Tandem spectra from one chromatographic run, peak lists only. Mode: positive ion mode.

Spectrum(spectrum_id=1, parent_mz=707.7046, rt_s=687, mz=[481.204, 525.243, 526.201], rel=[0.044, 1.000, 0.186])

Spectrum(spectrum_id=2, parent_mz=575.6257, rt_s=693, mz=[226.053, 389.084, 393.149, 394.131, 461.202, 511.334], rel=[0.045, 0.041, 1.000, 0.129, 0.046, 0.066])

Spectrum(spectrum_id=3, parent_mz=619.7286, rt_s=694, mz=[437.204, 438.252], rel=[1.000, 0.185])

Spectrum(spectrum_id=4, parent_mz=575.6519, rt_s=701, mz=[313.215, 321.178, 340.356, 393.208, 394.140, 412.211, 508.397, 516.272, 527.992, 539.055, 557.117, 558.335, 564.554, 567.678], rel=[0.160, 0.141, 0.189, 1.000, 0.164, 0.161, 0.158, 0.158, 0.212, 0.237, 0.218, 0.173, 0.207, 0.158])

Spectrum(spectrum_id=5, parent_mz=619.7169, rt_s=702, mz=[289.075, 437.168, 438.153, 499.393, 500.330, 515.385, 559.243, 588.147, 596.111, 600.068, 601.201, 602.131, 610.322, 617.883], rel=[0.097, 1.000, 0.106, 0.131, 0.105, 0.155, 0.175, 0.101, 0.101, 0.089, 0.111, 0.090, 0.160, 0.109])

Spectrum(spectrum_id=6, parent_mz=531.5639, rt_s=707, mz=[335.054, 349.150, 359.239, 411.135, 431.018, 432.108, 432.996, 434.004, 473.230, 512.323, 513.078, 513.427, 514.294, 515.240], rel=[0.216, 0.399, 0.112, 0.110, 0.167, 0.133, 1.000, 0.268, 0.111, 0.166, 0.238, 0.108, 0.178, 0.109])

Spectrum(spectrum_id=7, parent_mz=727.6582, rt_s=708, mz=[447.172, 709.325, 710.256, 711.277], rel=[0.133, 1.000, 0.362, 0.103])

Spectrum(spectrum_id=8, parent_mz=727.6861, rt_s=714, mz=[447.180, 709.334, 710.321, 711.243], rel=[0.169, 1.000, 0.425, 0.097])

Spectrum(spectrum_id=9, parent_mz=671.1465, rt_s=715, mz=[341.076, 384.070, 592.208, 609.351, 610.333, 611.294, 625.403, 630.173, 651.325, 651.631, 652.507, 653.317, 654.360, 655.289], rel=[0.262, 0.530, 0.391, 0.643, 0.915, 0.342, 0.223, 1.000, 0.285, 0.523, 0.487, 0.290, 0.844, 0.189])

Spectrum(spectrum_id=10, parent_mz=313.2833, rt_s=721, mz=[171.155, 199.126, 211.120, 213.117, 225.107, 227.150, 228.157, 251.208, 253.166, 257.096, 267.188, 277.186, 293.170, 295.147], rel=[0.148, 0.151, 0.167, 0.174, 0.177, 0.500, 0.299, 0.139, 0.339, 0.224, 1.000, 0.162, 0.144, 0.544])

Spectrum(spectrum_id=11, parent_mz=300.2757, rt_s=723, mz=[117.060, 119.098, 129.022, 131.085, 143.033, 157.074, 171.061, 183.097, 185.130, 199.075, 200.075, 271.152, 281.083, 283.136], rel=[0.243, 0.195, 0.431, 0.254, 0.317, 0.271, 0.461, 0.206, 1.000, 0.302, 0.196, 0.843, 0.241, 0.214])

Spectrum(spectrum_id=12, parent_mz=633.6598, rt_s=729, mz=[437.173, 438.237, 589.296], rel=[1.000, 0.216, 0.046])

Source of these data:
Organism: Fungi
Mass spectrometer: amaZon X
Preparation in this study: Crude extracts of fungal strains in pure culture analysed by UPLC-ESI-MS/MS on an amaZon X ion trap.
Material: crude extract of pure fungal culture
Setting: root endosphere isolate
Method: UPLC-ESI-MS/MS, amaZon X
Dataset: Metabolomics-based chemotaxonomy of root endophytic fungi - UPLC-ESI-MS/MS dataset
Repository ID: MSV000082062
